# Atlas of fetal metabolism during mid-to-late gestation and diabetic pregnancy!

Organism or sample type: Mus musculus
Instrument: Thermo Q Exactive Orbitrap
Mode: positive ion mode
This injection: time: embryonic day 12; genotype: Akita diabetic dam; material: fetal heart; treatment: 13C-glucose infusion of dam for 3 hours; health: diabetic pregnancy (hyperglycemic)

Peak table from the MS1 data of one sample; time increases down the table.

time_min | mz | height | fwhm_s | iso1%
9.26 | 213.047 | 3.7e4 | 20 | -
9.26 | 219.005 | 3.2e4 | 20 | -
9.26 | 237.015 | 3.2e4 | 20 | -
9.26 | 275.043 | 3.1e4 | 20 | -
9.26 | 246.036 | 3.0e4 | 26 | -
9.26 | 314.032 | 2.9e4 | 20 | -
9.26 | 494.105 | 2.5e4 | 23 | -
9.26 | 218.124 | 2.3e4 | 23 | -
9.26 | 617.947 | 2.3e4 | 53 | -
9.26 | 290.145 | 2.1e4 | 20 | -
9.26 | 617.821 | 1.7e4 | 40 | 103
9.26 | 311.083 | 1.7e4 | 16 | -
9.26 | 432.065 | 1.7e4 | 13 | -
9.26 | 380.111 | 1.7e4 | 13 | -
9.26 | 221.011 | 1.5e4 | 13 | -
9.26 | 220.008 | 1.5e4 | 16 | -
9.26 | 238.019 | 1.2e4 | 13 | -
9.26 | 298.992 | 1.2e4 | 20 | -
9.26 | 266.053 | 1.1e4 | 13 | -
9.26 | 402.153 | 1.1e4 | 16 | -
9.26 | 294.056 | 1.0e4 | 13 | -
9.31 | 273.036 | 1.0e5 | 23 | -
9.31 | 313.028 | 7.1e4 | 23 | -
9.31 | 308.074 | 4.5e4 | 20 | -
9.31 | 276.046 | 3.9e4 | 20 | -
9.31 | 274.039 | 3.6e4 | 20 | -
9.31 | 282.100 | 3.1e4 | 40 | -
9.31 | 277.050 | 2.8e4 | 20 | -
9.31 | 315.035 | 2.1e4 | 20 | -
9.31 | 316.039 | 1.9e4 | 16 | -
9.31 | 222.015 | 1.7e4 | 16 | -
9.31 | 309.077 | 1.7e4 | 13 | -
9.31 | 317.042 | 1.5e4 | 20 | -
9.31 | 290.063 | 1.5e4 | 20 | -
9.31 | 347.166 | 1.3e4 | 16 | -
9.31 | 171.005 | 1.1e4 | 13 | -
9.31 | 170.128 | 9.5e3 | 64 | -
9.31 | 226.154 | 8.9e3 | 13 | -
9.31 | 370.232 | 8.0e3 | 102 | -
9.31 | 335.010 | 8.0e3 | 13 | -
9.36 | 291.047 | 4.1e4 | 23 | 25
9.36 | 408.106 | 3.0e4 | 20 | -
9.36 | 212.137 | 2.5e4 | 42 | -
9.36 | 618.199 | 1.5e4 | 43 | -
9.36 | 284.294 | 1.1e4 | 57 | -
9.36 | 157.085 | 8.0e3 | 61 | -
9.36 | 284.196 | 7.5e3 | 41 | -
9.42 | 292.132 | 8.7e4 | 20 | -
9.42 | 252.992 | 6.2e4 | 23 | -
9.42 | 293.136 | 5.2e4 | 16 | -
9.42 | 212.011 | 4.0e4 | 37 | -
9.42 | 333.058 | 3.5e4 | 26 | -
9.42 | 301.169 | 2.7e4 | 26 | -
9.42 | 416.111 | 2.7e4 | 33 | -
9.42 | 338.014 | 2.0e4 | 13 | -
9.42 | 319.160 | 1.8e4 | 13 | -
9.42 | 294.139 | 1.7e4 | 13 | -
9.42 | 404.111 | 1.0e4 | 13 | -
9.42 | 314.180 | 9.9e3 | 13 | -
9.42 | 298.159 | 9.8e3 | 20 | -
9.42 | 262.143 | 9.3e3 | 13 | -
9.42 | 202.144 | 9.3e3 | 54 | -
9.42 | 92.071 | 9.0e3 | 49 | -
9.42 | 114.055 | 8.7e3 | 67 | -
9.42 | 104.059 | 7.7e3 | 33 | -
9.47 | 309.165 | 1.7e5 | 20 | 32
9.47 | 405.008 | 1.5e5 | 20 | 16
9.47 | 343.191 | 1.2e5 | 20 | 10
9.47 | 586.093 | 8.9e4 | 20 | -
9.47 | 422.035 | 8.7e4 | 27 | 17
9.47 | 590.107 | 8.6e4 | 20 | 29
9.47 | 587.097 | 8.1e4 | 20 | 56
9.47 | 315.185 | 7.5e4 | 20 | -
9.47 | 589.043 | 7.4e4 | 20 | 45
9.47 | 295.149 | 6.4e4 | 33 | 33
9.47 | 427.094 | 5.6e4 | 20 | -
9.47 | 231.010 | 4.3e4 | 30 | -
9.47 | 340.181 | 4.1e4 | 20 | -
9.47 | 589.104 | 4.1e4 | 20 | -
9.47 | 595.063 | 3.0e4 | 20 | -
9.47 | 592.052 | 2.7e4 | 20 | -
9.47 | 591.049 | 2.7e4 | 17 | -
9.47 | 366.095 | 2.6e4 | 16 | -
9.47 | 312.175 | 2.6e4 | 20 | -
9.47 | 205.118 | 2.4e4 | 20 | -
9.47 | 611.025 | 2.3e4 | 13 | -
9.47 | 226.055 | 1.8e4 | 34 | -
9.47 | 316.031 | 1.7e4 | 20 | -
9.47 | 594.059 | 1.4e4 | 13 | -
9.47 | 274.974 | 1.3e4 | 13 | -
9.47 | 342.188 | 1.2e4 | 16 | -
9.47 | 198.007 | 1.2e4 | 71 | -
9.47 | 186.016 | 1.1e4 | 13 | -
9.47 | 270.180 | 1.1e4 | 92 | -
9.47 | 181.008 | 1.0e4 | 13 | -
9.47 | 180.101 | 8.5e3 | 64 | -
9.47 | 172.169 | 7.1e3 | 170 | -
9.47 | 300.201 | 6.7e3 | 31 | -
9.53 | 212.059 | 8.1e4 | 31 | -
9.53 | 212.126 | 7.4e4 | 30 | -
9.53 | 205.154 | 4.9e4 | 23 | -
9.53 | 214.970 | 3.6e4 | 51 | -
9.53 | 243.137 | 2.3e4 | 111 | -
9.53 | 618.072 | 2.3e4 | 43 | -
9.53 | 241.970 | 2.2e4 | 16 | -
9.53 | 246.984 | 1.8e4 | 23 | -
9.53 | 318.176 | 9.9e3 | 13 | -
9.53 | 142.122 | 9.1e3 | 44 | -
9.53 | 113.096 | 8.9e3 | 41 | -
9.53 | 216.123 | 6.7e3 | 17 | -
9.58 | 538.082 | 4.9e4 | 20 | -
9.58 | 386.046 | 2.7e4 | 20 | -
9.58 | 303.046 | 2.2e4 | 30 | -
9.58 | 426.990 | 1.1e4 | 17 | -
9.58 | 343.039 | 9.3e3 | 23 | -
9.58 | 333.085 | 8.8e3 | 36 | -
9.64 | 364.064 | 1.3e5 | 20 | 16
9.64 | 242.641 | 7.9e4 | 24 | -
9.64 | 177.050 | 6.9e4 | 17 | -
9.64 | 178.054 | 3.6e4 | 17 | -
9.64 | 199.032 | 2.7e4 | 17 | -
9.64 | 179.057 | 2.3e4 | 14 | -
9.64 | 327.596 | 2.2e4 | 17 | -
9.64 | 183.040 | 1.9e4 | 24 | -
9.64 | 200.035 | 1.5e4 | 14 | -
9.64 | 348.069 | 1.2e4 | 34 | -
9.64 | 321.057 | 1.1e4 | 27 | -
9.64 | 198.123 | 1.0e4 | 104 | -
9.64 | 206.102 | 9.3e3 | 280 | -
9.70 | 243.026 | 1.6e5 | 17 | 24
9.70 | 267.056 | 1.0e5 | 17 | -
9.70 | 249.046 | 4.4e4 | 17 | -
9.70 | 228.025 | 4.1e4 | 21 | -
9.70 | 207.005 | 3.5e4 | 21 | -
9.70 | 212.109 | 3.3e4 | 105 | -
9.70 | 472.124 | 3.3e4 | 17 | -
9.70 | 316.161 | 3.0e4 | 148 | -
9.70 | 212.139 | 2.8e4 | 38 | -
9.70 | 364.099 | 1.8e4 | 17 | -
9.70 | 98.985 | 1.7e4 | 21 | -
9.70 | 360.995 | 1.6e4 | 21 | -
9.70 | 340.009 | 1.4e4 | 17 | -
9.70 | 565.029 | 1.4e4 | 14 | -
9.70 | 260.052 | 1.2e4 | 14 | -
9.70 | 529.968 | 1.2e4 | 31 | -
9.70 | 586.974 | 9.5e3 | 21 | -
9.70 | 226.107 | 8.8e3 | 342 | -
9.70 | 213.123 | 7.9e3 | 50 | -
9.70 | 187.096 | 7.6e3 | 41 | -
9.70 | 103.087 | 7.0e3 | 31 | -
9.75 | 284.083 | 1.8e5 | 17 | -
9.75 | 281.073 | 1.3e5 | 17 | 31
9.75 | 289.038 | 1.2e5 | 21 | -
9.75 | 286.028 | 7.5e4 | 21 | 28
9.75 | 264.046 | 6.7e4 | 21 | 28
9.75 | 305.000 | 6.4e4 | 24 | 26
9.75 | 521.065 | 6.3e4 | 17 | 40
9.75 | 375.113 | 5.5e4 | 17 | -
9.75 | 494.105 | 5.3e4 | 21 | 34
9.75 | 319.112 | 5.2e4 | 17 | -
9.75 | 231.035 | 5.1e4 | 21 | -
9.75 | 543.047 | 4.5e4 | 14 | -
9.75 | 529.986 | 3.9e4 | 34 | -
9.75 | 527.085 | 3.9e4 | 14 | -
9.75 | 570.997 | 3.6e4 | 38 | 39
9.75 | 277.102 | 3.1e4 | 14 | -
9.75 | 298.992 | 2.9e4 | 21 | -
9.75 | 262.138 | 2.8e4 | 21 | -
9.75 | 524.075 | 2.7e4 | 14 | -
9.75 | 549.067 | 2.7e4 | 14 | -
9.75 | 127.039 | 2.6e4 | 21 | -
9.75 | 523.072 | 2.3e4 | 14 | -
9.75 | 546.057 | 2.1e4 | 14 | -
9.75 | 402.976 | 2.1e4 | 24 | -
9.75 | 311.020 | 2.0e4 | 24 | -
9.75 | 211.035 | 1.6e4 | 17 | -
9.75 | 229.028 | 1.6e4 | 14 | -
9.75 | 525.028 | 1.4e4 | 24 | -
9.75 | 500.126 | 1.4e4 | 21 | -
9.75 | 308.010 | 1.3e4 | 21 | -
9.75 | 497.116 | 1.2e4 | 14 | -
9.75 | 395.122 | 1.2e4 | 14 | -
9.75 | 339.013 | 1.1e4 | 14 | -
9.75 | 768.030 | 1.0e4 | 14 | -
9.75 | 326.982 | 1.0e4 | 17 | -
9.75 | 156.990 | 9.3e3 | 24 | -
9.75 | 424.958 | 7.5e3 | 14 | -
9.75 | 144.138 | 6.5e3 | 24 | -
9.81 | 290.145 | 7.2e4 | 21 | -
9.81 | 744.081 | 3.4e4 | 21 | -
9.81 | 221.149 | 2.8e4 | 21 | -
9.81 | 210.039 | 2.4e4 | 17 | -
9.81 | 386.230 | 1.4e4 | 17 | -
9.87 | 304.160 | 1.1e5 | 21 | 13
9.87 | 243.073 | 7.6e4 | 38 | -
9.87 | 276.155 | 7.4e4 | 21 | -
9.87 | 131.118 | 3.9e4 | 31 | -
9.87 | 351.067 | 1.5e4 | 17 | -
9.87 | 156.083 | 9.3e3 | 21 | -
9.87 | 176.961 | 9.0e3 | 44 | -
9.93 | 343.053 | 2.5e4 | 24 | -
9.93 | 265.055 | 2.3e4 | 28 | -
9.93 | 218.984 | 2.1e4 | 54 | -
9.93 | 408.160 | 1.5e4 | 21 | -
9.93 | 168.946 | 1.4e4 | 21 | -
9.93 | 291.068 | 1.2e4 | 61 | -
9.93 | 290.033 | 9.1e3 | 14 | -
9.93 | 216.123 | 7.3e3 | 34 | -
9.98 | 327.079 | 1.3e5 | 21 | 14
9.98 | 142.948 | 1.0e5 | 48 | -
9.98 | 290.097 | 6.1e4 | 28 | -
9.98 | 164.930 | 4.3e4 | 24 | -
9.98 | 128.953 | 4.1e4 | 28 | -
9.98 | 538.166 | 3.7e4 | 21 | -
9.98 | 217.949 | 2.4e4 | 21 | -
9.98 | 256.058 | 2.3e4 | 28 | -
9.98 | 332.053 | 1.9e4 | 176 | -
9.98 | 220.924 | 1.7e4 | 24 | -
9.98 | 144.927 | 1.7e4 | 21 | -
9.98 | 354.035 | 1.6e4 | 41 | -
9.98 | 202.921 | 1.5e4 | 14 | -
9.98 | 312.079 | 1.5e4 | 14 | -
9.98 | 203.006 | 1.4e4 | 54 | -
9.98 | 203.955 | 1.3e4 | 17 | -
9.98 | 162.929 | 1.2e4 | 17 | -
9.98 | 240.924 | 1.1e4 | 44 | -
9.98 | 122.006 | 1.1e4 | 14 | -
9.98 | 239.932 | 1.0e4 | 14 | -
9.98 | 212.033 | 9.6e3 | 38 | -
9.98 | 158.922 | 9.3e3 | 14 | -
10.05 | 146.165 | 1.4e5 | 31 | 8
10.05 | 340.080 | 5.5e4 | 17 | -
10.05 | 192.050 | 3.2e4 | 17 | -
10.05 | 209.069 | 2.8e4 | 27 | -
10.05 | 157.028 | 9.1e3 | 35 | -
10.05 | 89.108 | 9.1e3 | 27 | -
10.10 | 147.112 | 7.6e4 | 24 | -
10.10 | 74.097 | 3.7e4 | 34 | -
10.10 | 212.052 | 3.3e4 | 48 | -
10.10 | 222.196 | 3.1e4 | 48 | -
10.10 | 212.078 | 3.0e4 | 121 | -
10.10 | 445.163 | 2.1e4 | 24 | -
10.10 | 308.107 | 2.1e4 | 24 | -
10.10 | 274.175 | 1.8e4 | 31 | -
10.10 | 404.024 | 1.2e4 | 14 | -
10.10 | 236.112 | 1.2e4 | 55 | -
10.10 | 104.043 | 1.0e4 | 55 | -
10.10 | 202.107 | 9.8e3 | 536 | -
10.10 | 225.123 | 9.8e3 | 296 | -
10.10 | 80.050 | 9.3e3 | 382 | -
10.10 | 277.094 | 9.1e3 | 41 | -
10.10 | 421.320 | 7.4e3 | 37 | -
10.10 | 213.112 | 6.3e3 | 27 | -
10.16 | 309.164 | 1.5e5 | 24 | 21
10.16 | 291.081 | 1.4e5 | 20 | 14
10.16 | 212.084 | 1.1e5 | 139 | -
10.16 | 212.129 | 1.0e5 | 27 | -
10.16 | 313.063 | 8.1e4 | 17 | -
10.16 | 651.108 | 7.8e4 | 20 | 31
10.16 | 228.195 | 5.0e4 | 611 | -
10.16 | 276.195 | 4.5e4 | 614 | -
10.16 | 143.118 | 4.0e4 | 24 | -
10.16 | 212.015 | 3.8e4 | 31 | -
10.16 | 238.037 | 3.0e4 | 17 | -
10.16 | 228.122 | 3.0e4 | 145 | -
10.16 | 632.131 | 2.8e4 | 13 | -
10.16 | 613.105 | 2.7e4 | 13 | -
10.16 | 524.151 | 2.7e4 | 17 | -
10.16 | 315.184 | 2.4e4 | 20 | -
10.16 | 329.037 | 2.1e4 | 13 | -
10.16 | 920.232 | 1.9e4 | 13 | -
10.16 | 673.090 | 1.8e4 | 20 | -
10.16 | 246.133 | 1.8e4 | 142 | -
10.16 | 401.247 | 1.8e4 | 559 | -
10.16 | 710.075 | 1.6e4 | 27 | -
10.16 | 394.144 | 1.5e4 | 17 | -
10.16 | 754.175 | 1.3e4 | 13 | -
10.16 | 439.210 | 1.3e4 | 13 | -
10.16 | 196.180 | 1.0e4 | 45 | -
10.16 | 145.097 | 9.5e3 | 173 | -
10.16 | 151.086 | 9.5e3 | 210 | -
10.16 | 161.092 | 8.0e3 | 24 | -
10.16 | 174.148 | 8.0e3 | 20 | -
10.16 | 92.071 | 7.9e3 | 154 | -
10.16 | 118.100 | 6.1e3 | 79 | -
10.21 | 657.121 | 1.2e5 | 20 | 27
10.21 | 273.147 | 9.3e4 | 27 | -
10.21 | 382.199 | 8.0e4 | 24 | 17
10.21 | 212.176 | 6.3e4 | 13 | -
10.21 | 824.244 | 5.6e4 | 20 | 40
10.21 | 212.117 | 4.9e4 | 44 | -
10.21 | 669.077 | 4.9e4 | 17 | 55
10.21 | 212.075 | 4.8e4 | 20 | -
10.21 | 313.174 | 4.1e4 | 607 | -
10.21 | 308.081 | 3.1e4 | 17 | -
10.21 | 930.724 | 2.5e4 | 13 | -
10.21 | 846.226 | 2.4e4 | 17 | -
10.21 | 679.104 | 2.2e4 | 20 | -
10.21 | 212.069 | 2.2e4 | 41 | -
10.21 | 176.091 | 2.1e4 | 27 | -
10.21 | 643.122 | 1.9e4 | 13 | -
10.21 | 519.177 | 1.5e4 | 17 | -
10.21 | 240.170 | 1.2e4 | 100 | -
10.21 | 201.112 | 1.0e4 | 249 | -
10.21 | 536.163 | 1.0e4 | 100 | -
10.21 | 709.932 | 1.0e4 | 58 | -
10.21 | 264.158 | 9.4e3 | 24 | -
10.21 | 189.123 | 9.3e3 | 117 | -
10.21 | 242.157 | 9.1e3 | 611 | -
10.21 | 447.345 | 8.5e3 | 226 | -
10.21 | 99.055 | 8.4e3 | 325 | -
10.21 | 134.081 | 7.3e3 | 140 | -
10.21 | 187.107 | 7.0e3 | 31 | -
10.27 | 104.096 | 6.0e4 | 13 | -
10.27 | 590.087 | 5.9e4 | 20 | 24
10.27 | 277.102 | 5.6e4 | 13 | -
10.27 | 342.201 | 2.8e4 | 98 | -
10.27 | 212.121 | 2.2e4 | 110 | -
10.27 | 195.025 | 1.9e4 | 20 | -
10.27 | 556.136 | 1.8e4 | 13 | -
10.27 | 104.077 | 1.7e4 | 20 | -
10.27 | 300.191 | 1.3e4 | 27 | -
10.27 | 217.006 | 1.2e4 | 17 | -
10.27 | 136.075 | 9.1e3 | 110 | -
10.27 | 104.059 | 7.9e3 | 86 | -
10.32 | 104.080 | 6.0e4 | 17 | -
10.32 | 134.966 | 5.8e4 | 20 | -
10.32 | 612.125 | 4.7e4 | 17 | -
10.32 | 301.151 | 2.9e4 | 17 | -
10.32 | 212.112 | 2.4e4 | 34 | -
10.32 | 156.948 | 2.3e4 | 24 | -
10.32 | 755.091 | 2.2e4 | 27 | -
10.32 | 211.002 | 1.8e4 | 13 | -
10.32 | 204.147 | 1.5e4 | 24 | -
10.32 | 232.984 | 1.2e4 | 20 | -
10.32 | 114.055 | 9.0e3 | 750 | -
10.32 | 191.066 | 7.1e3 | 20 | -
10.38 | 711.124 | 1.2e5 | 17 | 34
10.38 | 104.117 | 9.1e4 | 14 | 7
10.38 | 104.135 | 9.0e4 | 30 | -
10.38 | 733.106 | 6.9e4 | 20 | 30
10.38 | 105.104 | 6.6e4 | 13 | -
10.38 | 263.086 | 6.5e4 | 20 | -
10.38 | 104.114 | 3.5e4 | 24 | -
10.38 | 104.102 | 3.5e4 | 34 | -
10.38 | 108.081 | 6.7e3 | 62 | -
10.38 | 388.109 | 5.3e3 | 14 | -
10.44 | 104.095 | 1.7e5 | 21 | 6
10.44 | 104.110 | 1.5e5 | 24 | 15
10.44 | 104.111 | 1.4e5 | 24 | -
10.44 | 104.078 | 9.8e4 | 14 | -
10.44 | 104.120 | 7.6e4 | 27 | 8
10.44 | 104.112 | 6.2e4 | 24 | -
10.44 | 104.100 | 4.2e4 | 17 | -
10.44 | 104.113 | 3.5e4 | 34 | -
10.44 | 249.071 | 3.0e4 | 17 | -
10.44 | 285.068 | 1.2e4 | 17 | -
10.44 | 245.076 | 7.9e3 | 14 | -
10.44 | 397.101 | 6.5e3 | 13 | -
10.49 | 142.938 | 1.6e5 | 27 | -
10.49 | 262.887 | 6.2e4 | 17 | -
10.49 | 137.983 | 6.1e4 | 116 | -
10.49 | 257.931 | 4.7e4 | 13 | -
10.49 | 354.025 | 4.1e4 | 27 | -
10.49 | 252.976 | 3.3e4 | 13 | -
10.49 | 248.075 | 2.6e4 | 13 | -
10.49 | 148.096 | 2.1e4 | 51 | -
10.49 | 240.905 | 1.6e4 | 13 | -
10.49 | 218.974 | 1.4e4 | 21 | -
10.49 | 271.053 | 1.1e4 | 17 | -
10.49 | 206.152 | 1.0e4 | 24 | -
10.49 | 144.934 | 8.8e3 | 14 | -
10.49 | 202.997 | 7.9e3 | 17 | -
10.55 | 104.093 | 5.2e4 | 24 | -
10.55 | 104.136 | 4.3e4 | 24 | -
10.55 | 183.965 | 3.0e4 | 27 | -
10.55 | 104.098 | 2.7e4 | 27 | -
10.55 | 158.912 | 2.2e4 | 20 | -
10.55 | 260.000 | 2.1e4 | 27 | -
10.55 | 212.114 | 1.8e4 | 41 | -
10.55 | 473.973 | 1.5e4 | 13 | -
10.55 | 240.956 | 1.5e4 | 20 | -
10.55 | 278.861 | 1.3e4 | 14 | -
10.55 | 198.943 | 1.2e4 | 27 | -
10.55 | 244.023 | 1.1e4 | 24 | -
10.55 | 384.220 | 9.1e3 | 136 | -
10.55 | 240.915 | 9.0e3 | 20 | -
10.55 | 284.869 | 7.2e3 | 17 | -
10.55 | 123.117 | 6.4e3 | 119 | -
10.55 | 101.060 | 6.2e3 | 73 | -
10.55 | 221.074 | 5.9e3 | 28 | -
10.55 | 81.017 | 5.3e3 | 24 | -
10.61 | 164.920 | 6.5e4 | 31 | -
10.61 | 117.102 | 5.3e4 | 27 | -
10.61 | 104.122 | 5.2e4 | 14 | -
10.61 | 204.912 | 1.6e4 | 24 | -
10.61 | 224.978 | 1.2e4 | 27 | -
10.61 | 180.894 | 1.1e4 | 27 | -
10.61 | 239.922 | 1.0e4 | 20 | -
10.61 | 223.944 | 7.6e3 | 21 | -
